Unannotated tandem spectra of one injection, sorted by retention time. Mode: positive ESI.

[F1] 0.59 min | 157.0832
97.0326 59
97.0631 62
99.0451 137
112.9741 47
115.0737 64
124.0493 54
125.0025 45
135.0041 47
155.0658 54
157.0855 999

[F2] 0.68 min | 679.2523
127.0737 37
266.0811 31
317.0494 31
332.0578 36
337.1061 577
338.1064 124
365.0646 35
365.1376 999
366.1409 314
367.1412 42

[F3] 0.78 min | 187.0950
81.0688 176
121.0269 70
126.0614 68
128.9448 84
128.9876 68
141.0943 217
162.9935 84
169.0858 190
175.0563 72
187.0959 999

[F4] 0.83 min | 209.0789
83.0856 93
105.0354 126
134.0647 93
140.0396 81
149.0609 163
155.0401 76
163.9479 126
166.0612 84
177.0693 70
209.0815 999

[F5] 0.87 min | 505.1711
197.0892 110
249.0984 100
297.0918 116
315.0170 103
337.0955 219
365.1167 113
376.0621 113
420.9513 106
503.1732 113
505.1666 999

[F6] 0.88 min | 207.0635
84.9592 66
105.0312 267
141.0209 77
152.0787 64
163.2090 68
185.0811 90
191.0634 64
198.0675 58
204.0545 58
207.0629 999

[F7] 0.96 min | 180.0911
125.0958 120
128.0505 74
143.1056 282
165.0453 76
170.9744 67
171.0570 86
171.0851 650
172.9563 76
177.0435 76
180.0908 999

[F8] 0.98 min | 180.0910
111.9672 144
118.0450 111
125.0900 114
143.1054 144
153.0757 91
157.0499 131
158.9076 114
162.0789 261
171.0855 999
180.0905 705

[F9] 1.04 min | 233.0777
105.0342 253
126.9984 70
163.0740 83
168.9468 67
172.9565 106
184.8367 136
209.0661 181
215.0224 198
217.0932 72
233.0763 999

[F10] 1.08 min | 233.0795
105.0339 141
106.0441 40
149.0585 44
157.0368 60
194.1176 54
210.0673 45
214.0791 42
215.0250 97
218.0706 49
233.0777 999

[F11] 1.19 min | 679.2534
321.0050 46
335.1228 36
337.1044 557
338.1033 75
364.0901 38
365.1363 999
366.1377 283
367.1464 41
392.3395 38
468.0850 35

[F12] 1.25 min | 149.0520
88.9530 71
93.0673 89
105.0053 89
105.0335 999
126.0445 203
129.0477 100
131.9782 107
134.0396 139

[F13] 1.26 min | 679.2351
269.9419 54
299.8484 56
337.1037 810
338.1156 85
365.1380 999
366.1382 253
422.9383 50
483.9236 44
517.0346 42
532.5500 56

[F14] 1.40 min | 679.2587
291.0790 45
292.0992 32
337.1032 469
338.1095 139
339.1139 37
344.9268 48
365.1356 999
366.1375 204
442.5359 33
560.0690 36

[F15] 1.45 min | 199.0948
82.0712 89
137.0958 84
165.0469 55
181.0653 60
181.0865 104
183.0931 77
184.9817 111
186.1185 55
194.9128 65
199.0931 999

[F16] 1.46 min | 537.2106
224.9838 32
225.1115 125
226.1169 46
336.6771 31
337.1062 999
338.1107 205
340.1383 44
365.1374 49
399.0381 33
442.1360 31

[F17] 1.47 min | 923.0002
139.0369 91
245.9332 99
247.9296 221
341.9430 86
565.9564 158
677.9796 457
678.9669 88
789.9977 351
790.9953 107
923.0110 999

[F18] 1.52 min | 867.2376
139.0373 128
247.0100 74
292.0953 88
347.0412 83
365.0657 69
399.0991 78
445.1114 999
445.2433 78
446.1146 415
516.8689 81

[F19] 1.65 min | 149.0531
84.9590 52
105.0323 999
105.0634 81
106.0332 50
131.0229 71
135.0531 57

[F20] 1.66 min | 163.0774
105.0312 240
106.0309 66
109.0954 45
116.0027 43
116.0483 66
125.0454 57
139.0312 47
145.0701 70
148.0350 41
163.0751 999

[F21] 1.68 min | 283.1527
121.0984 76
152.9836 106
163.1485 79
167.0709 79
194.0381 100
196.0960 79
257.0705 150
260.0982 91
281.0600 109
283.1507 999

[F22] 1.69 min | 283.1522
85.0639 65
106.0361 70
199.0338 73
213.0838 78
213.1122 75
241.0389 102
247.0519 67
265.1322 110
275.1006 75
283.1503 999

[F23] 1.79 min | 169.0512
93.0313 27
109.0259 44
111.0078 40
125.0584 100
126.0295 90
141.0540 381
151.0401 24
151.0793 32
154.0625 25
169.0487 999

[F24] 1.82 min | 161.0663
104.0282 46
105.0340 192
114.9753 55
127.9807 56
129.0368 69
135.0503 106
138.0431 65
139.0489 100
148.0571 65
161.0664 999

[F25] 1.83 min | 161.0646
105.0325 111
113.9702 114
117.0390 111
126.0440 101
127.0850 155
131.9748 94
135.0399 108
139.0517 151
139.0741 84
161.0649 999

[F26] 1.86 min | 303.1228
124.0379 22
137.0593 999
138.0630 155
155.0259 22
167.0715 25
181.0679 26
219.1428 26
260.0415 26
273.1125 39
292.0815 22

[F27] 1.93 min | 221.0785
121.0863 57
130.0000 83
130.0628 55
151.0153 61
172.9424 57
197.0590 68
208.1361 57
210.0000 89
215.0789 57
221.0800 999

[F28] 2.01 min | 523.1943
105.0175 33
209.0782 124
261.0624 35
291.2612 43
337.1045 999
337.1519 39
338.1109 221
367.1392 32
421.0201 33
521.0863 33

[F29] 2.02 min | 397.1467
167.0732 94
189.1002 59
199.0534 52
209.0774 224
210.0799 72
234.0816 77
235.1029 60
259.1278 55
337.0959 57
397.1462 999

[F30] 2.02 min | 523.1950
185.0886 68
209.0808 102
239.1006 53
278.0613 50
315.0908 59
321.1252 53
337.0157 54
337.1042 999
338.1089 210
365.1378 78

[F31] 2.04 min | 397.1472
130.0830 99
153.0557 149
170.0554 96
211.0547 133
235.0902 168
268.0721 109
337.1049 124
360.1285 99
379.1419 115
397.1444 999

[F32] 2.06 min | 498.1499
133.0488 134
153.0536 129
185.0813 807
186.0865 100
197.0815 125
209.0818 205
227.0909 235
281.1051 133
453.1311 91
498.1522 999

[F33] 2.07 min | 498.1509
133.0547 108
170.0573 102
185.0815 999
186.0843 236
209.0828 245
227.0946 187
281.1020 122
317.1262 112
347.1371 145
498.1545 786

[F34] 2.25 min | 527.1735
219.0847 34
221.0803 34
222.0814 37
261.0657 40
283.1155 150
329.0807 70
337.1052 105
391.2106 40
465.1738 47
527.1738 999

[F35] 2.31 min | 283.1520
120.0438 28
149.0574 23
165.0866 27
193.0873 27
199.0355 28
215.0217 25
265.1155 35
265.1383 97
281.1388 171
283.1514 999

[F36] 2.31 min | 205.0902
84.0790 76
85.0615 98
105.0362 73
116.9178 82
126.0936 86
159.0592 76
172.0567 79
183.0788 247
193.0558 98
205.0882 999

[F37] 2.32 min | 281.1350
153.0927 22
157.0649 22
197.0176 28
216.0283 26
224.0970 25
251.1236 46
265.1127 23
265.1453 42
279.0962 32
281.1354 999

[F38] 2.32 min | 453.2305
140.0356 99
224.1042 89
295.0844 89
315.1431 104
317.0641 91
334.1048 97
389.2038 117
435.2156 503
436.2299 162
453.2267 999

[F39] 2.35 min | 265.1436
95.0780 89
133.0615 91
137.0607 93
175.0727 116
185.0977 84
193.0844 253
229.1030 101
247.1307 113
249.1066 214
265.1404 999

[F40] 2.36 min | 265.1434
121.0672 85
193.0930 162
201.1241 96
204.1386 96
224.2585 104
229.0106 93
239.0679 96
243.0764 90
249.1876 85
265.1404 999

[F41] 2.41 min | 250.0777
133.0496 192
185.0354 210
193.0650 396
194.0677 148
221.0516 176
223.0631 186
237.0327 260
239.0600 161
241.0374 254
250.0782 999

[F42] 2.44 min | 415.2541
89.0597 999
133.0868 945
175.0972 121
177.1120 638
178.1157 137
205.1142 119
221.1387 128
252.1613 102
293.1093 100
415.2563 918

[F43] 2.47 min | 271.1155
121.0621 33
155.0626 35
159.0812 36
172.1363 32
225.0445 30
229.0175 42
247.0272 293
253.1381 32
265.0334 101
271.1149 999

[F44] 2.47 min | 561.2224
195.0326 48
213.0426 144
231.0553 330
249.0651 318
250.0678 35
337.1078 40
387.1333 999
388.1357 181
389.1354 30
405.1416 43

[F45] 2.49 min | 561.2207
213.0462 96
217.0927 65
231.0538 303
231.1021 78
249.0631 295
337.1067 296
385.1620 134
387.1330 999
388.1421 144
389.1446 84

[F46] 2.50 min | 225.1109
99.0433 130
137.0955 126
149.0955 65
159.9750 83
173.1353 94
191.0284 94
192.0925 71
206.8947 65
209.1559 83
225.1103 999

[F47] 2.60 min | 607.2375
267.1533 26
313.0934 25
337.1088 69
365.1369 194
366.1404 44
367.1647 30
444.1794 30
445.1826 127
605.2236 356
607.2362 999

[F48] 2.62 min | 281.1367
95.0828 18
105.0322 29
123.0413 23
124.0763 25
139.0374 30
159.1009 18
165.0911 38
258.9254 20
279.1147 33
281.1349 999

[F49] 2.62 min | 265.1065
97.8700 104
129.0585 107
141.0676 136
163.0461 109
163.0785 107
169.0815 104
221.1011 117
249.1105 282
253.1943 96
265.1028 999

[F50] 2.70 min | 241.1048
121.0098 86
125.0929 96
143.1056 284
160.9348 93
183.1039 82
194.1537 100
195.0650 96
203.0660 102
207.1433 105
241.1039 999

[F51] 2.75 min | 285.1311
107.0855 126
155.0879 91
205.0908 74
221.1584 87
244.0883 101
249.1672 87
267.1732 79
279.0473 79
283.1555 155
285.1297 999

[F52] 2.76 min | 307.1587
137.0639 822
138.0881 920
153.0646 705
163.0813 920
179.0062 627
187.1233 627
216.0861 666
283.0468 646
290.1482 744
305.1384 999

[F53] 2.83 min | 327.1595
137.0606 999
163.0748 760
164.0716 282
182.0807 393
247.0815 257
295.1312 221
296.1360 199
301.1327 567
325.1986 375
327.1613 543

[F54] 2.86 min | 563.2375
209.0498 120
245.0669 302
263.0803 405
267.1542 92
301.0959 301
319.1069 999
320.1115 256
337.1055 166
432.1171 95
563.2361 877

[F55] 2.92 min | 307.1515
109.0241 51
137.0232 53
157.0865 47
163.0367 50
166.0687 54
181.0614 50
197.0710 51
237.0262 51
305.1340 419
307.1542 999

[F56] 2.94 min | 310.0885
81.0333 374
157.0939 452
191.0759 480
196.1063 442
214.0882 365
263.0833 999
271.0413 374
273.7948 413
293.1732 394
308.1551 634

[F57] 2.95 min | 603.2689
209.0482 41
227.0592 149
245.0701 335
246.0732 32
263.0798 400
264.0843 37
415.1639 999
416.1673 201
417.1685 39
433.1748 47

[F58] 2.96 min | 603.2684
181.0490 24
209.0498 25
227.0601 103
245.0702 256
263.0796 333
264.0835 39
415.1635 999
416.1663 203
417.1675 31
433.1789 50

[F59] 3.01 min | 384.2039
83.0430 56
144.0723 67
166.0885 100
181.0503 106
181.0805 58
222.0887 64
354.2388 74
367.2137 124
382.2039 153
384.2051 999

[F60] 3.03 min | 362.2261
102.0678 176
105.0339 587
111.0840 180
133.0840 398
163.0749 999
177.1109 462
233.0943 180
237.0289 185
314.8704 185
345.1797 204

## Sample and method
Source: Homo sapiens
Acquired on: maXis
Material: feces
Title: Danone fermentation study
